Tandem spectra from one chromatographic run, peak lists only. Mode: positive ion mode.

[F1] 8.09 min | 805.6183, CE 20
{{59.061, 100} {747.565, 9} {60.066, 6} {577.514, 3}}

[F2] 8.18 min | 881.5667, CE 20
{{59.060, 100} {823.513, 77} {824.510, 19} {881.557, 14} {566.878, 7} {716.605, 6} {831.577, 5} {450.856, 5} {612.390, 5} {758.564, 4} {783.388, 4} {850.254, 4} {676.378, 4} {851.503, 3} {780.550, 3}}

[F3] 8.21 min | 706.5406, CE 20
{{577.519, 100} {706.535, 16} {131.070, 15} {578.519, 13} {239.238, 10} {184.070, 6} {169.025, 6} {76.996, 5} {172.991, 4} {207.144, 4} {492.875, 4} {577.660, 3} {440.969, 3}}

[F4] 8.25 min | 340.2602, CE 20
{{322.248, 100} {340.257, 53} {209.166, 35} {227.174, 10} {226.184, 8} {100.113, 7} {114.092, 4} {45.032, 3} {304.240, 3} {113.107, 2}}

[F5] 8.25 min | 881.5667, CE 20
{{823.510, 100} {59.061, 94} {824.513, 36} {778.231, 23} {550.902, 21} {532.297, 11} {42.035, 11} {550.486, 9} {705.990, 8} {308.060, 7} {863.882, 5} {520.247, 4} {783.495, 4} {64.979, 3}}

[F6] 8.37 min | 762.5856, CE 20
{{59.061, 100} {577.519, 19} {69.071, 4} {134.981, 4} {60.063, 3} {578.517, 3} {45.032, 3} {95.082, 2}}

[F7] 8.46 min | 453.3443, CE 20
{{453.343, 100} {435.334, 43} {210.147, 25} {134.088, 14} {45.032, 13} {392.915, 12} {100.113, 11} {327.283, 10} {89.059, 10} {371.161, 7} {59.062, 7} {228.160, 6} {389.806, 6} {240.153, 6} {437.176, 5} {139.090, 5} {190.942, 3} {336.225, 3} {322.253, 3}}

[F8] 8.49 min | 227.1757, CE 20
{{100.113, 100} {58.067, 17} {101.982, 16} {138.115, 13} {126.972, 12} {62.982, 4}}

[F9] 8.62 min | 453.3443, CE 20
{{453.341, 100} {435.333, 60} {99.045, 20} {59.062, 15} {322.247, 13} {371.163, 13} {234.914, 11} {128.954, 7} {389.813, 7} {271.052, 6} {240.149, 6} {99.059, 5} {239.151, 5} {148.954, 5} {433.981, 3} {228.149, 3}}

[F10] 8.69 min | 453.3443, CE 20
{{453.345, 100} {322.248, 32} {435.336, 32} {210.148, 24} {240.154, 19} {45.035, 15} {371.160, 15} {436.337, 12} {151.097, 12} {209.166, 12} {336.229, 9} {109.063, 8} {114.090, 6} {64.978, 4} {89.059, 4} {99.117, 1}}

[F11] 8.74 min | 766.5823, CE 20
{{766.580, 100} {562.968, 2} {625.522, 2} {419.130, 1} {184.076, 1} {64.978, 1} {508.908, 1} {311.241, 1} {651.527, 1} {89.061, 1}}

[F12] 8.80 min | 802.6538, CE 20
{{59.061, 100} {726.593, 11} {802.655, 6} {667.837, 3} {622.602, 2} {727.596, 2}}

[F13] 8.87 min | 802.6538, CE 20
{{59.061, 100} {802.653, 10} {313.268, 7} {149.017, 6} {726.588, 6} {670.909, 5} {546.525, 3} {617.546, 3} {478.923, 2}}

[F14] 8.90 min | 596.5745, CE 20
{{59.061, 100}}

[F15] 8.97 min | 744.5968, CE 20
{{564.533, 100} {726.587, 78} {184.073, 74} {546.523, 28} {89.058, 17} {534.529, 17} {300.294, 12} {535.518, 11} {60.044, 9} {497.307, 9} {282.284, 8} {727.590, 8} {264.268, 8} {147.101, 7} {548.544, 6} {549.126, 6} {490.351, 4} {574.111, 4} {596.936, 2}}

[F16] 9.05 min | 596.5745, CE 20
{{59.061, 100} {60.064, 3}}

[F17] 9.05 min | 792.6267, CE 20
{{734.570, 100} {184.073, 41} {735.571, 14}}

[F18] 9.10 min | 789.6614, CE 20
{{184.073, 100} {731.606, 64} {732.607, 8} {185.077, 4}}

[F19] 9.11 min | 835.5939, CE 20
{{753.588, 100} {754.591, 17} {835.589, 10} {694.512, 6} {651.536, 6} {86.097, 2}}

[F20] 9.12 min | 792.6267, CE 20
{{734.572, 100} {184.073, 31} {735.572, 10}}

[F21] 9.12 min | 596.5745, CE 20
{{59.060, 100} {177.112, 12} {264.269, 6} {246.127, 4} {370.291, 3} {175.099, 3}}

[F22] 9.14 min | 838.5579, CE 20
{{756.554, 100} {838.557, 33} {757.555, 16} {753.591, 9} {697.479, 9} {653.550, 7} {146.982, 5} {754.591, 4} {573.485, 4} {758.555, 3}}

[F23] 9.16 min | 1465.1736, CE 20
{{1465.171, 100} {184.076, 11} {731.613, 3} {1452.512, 3} {104.107, 3} {1422.737, 2} {734.575, 2} {1410.870, 2} {756.558, 1} {793.963, 1} {1423.971, 1} {753.596, 1} {1413.952, 1} {1235.093, 1}}

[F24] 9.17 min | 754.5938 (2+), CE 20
{{754.593, 100} {695.519, 32} {756.554, 13} {571.523, 10} {694.511, 9} {86.096, 6} {696.520, 5} {757.551, 3} {570.527, 3} {146.982, 2} {697.482, 1} {478.322, 1} {620.279, 1} {551.499, 1} {655.811, 1} {757.741, 1} {254.054, 1} {757.200, 1} {573.469, 1}}

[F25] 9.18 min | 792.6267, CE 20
{{734.571, 100} {184.073, 37} {735.572, 13}}

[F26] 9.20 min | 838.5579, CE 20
{{756.551, 100} {838.552, 30} {757.552, 10} {697.476, 7} {146.982, 5} {653.552, 4} {753.587, 4} {573.489, 2} {86.099, 2} {654.546, 2}}

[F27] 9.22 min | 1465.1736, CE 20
{{1465.163, 100} {184.072, 18} {756.545, 10} {1347.318, 8} {550.780, 6} {757.549, 5} {1455.421, 5} {86.096, 4} {1450.513, 4} {731.607, 4} {1369.263, 2} {1458.208, 2} {772.521, 1}}

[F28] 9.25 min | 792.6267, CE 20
{{734.572, 100} {184.073, 33} {735.574, 9}}

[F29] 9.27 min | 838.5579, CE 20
{{756.551, 100} {838.554, 25} {757.551, 17} {573.485, 7} {697.479, 6} {86.094, 5} {653.543, 5} {547.365, 3} {184.071, 2} {551.494, 2} {574.493, 2}}

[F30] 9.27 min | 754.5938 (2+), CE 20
{{754.591, 100} {695.515, 35} {756.549, 15} {571.522, 9} {146.979, 6} {694.513, 5} {206.054, 5} {757.550, 5} {571.375, 4} {59.062, 3} {285.253, 3} {711.094, 3} {60.443, 3} {698.476, 3} {573.485, 2} {695.719, 2} {549.544, 2} {201.165, 2} {86.096, 2} {625.895, 2} {479.335, 2} {695.234, 2}}

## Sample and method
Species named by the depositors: Mesocricetus auratus
Instrument: Agilent 6545 QTOF
Study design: Untargeted lipidomics of Syrian hamster brain across hibernation stages: torpor, arousal and euthermic control. The study uses iterative MS/MS to annotate brain lipids and re-identify a methylated lysophosphatidic acid that increases in torpor.
Sample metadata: material: Brain; chromatography: Reversed phase; Agilent InfinityLab Poroshell 120 EC-C18 (100 x 3mm,2.7um)
Dataset: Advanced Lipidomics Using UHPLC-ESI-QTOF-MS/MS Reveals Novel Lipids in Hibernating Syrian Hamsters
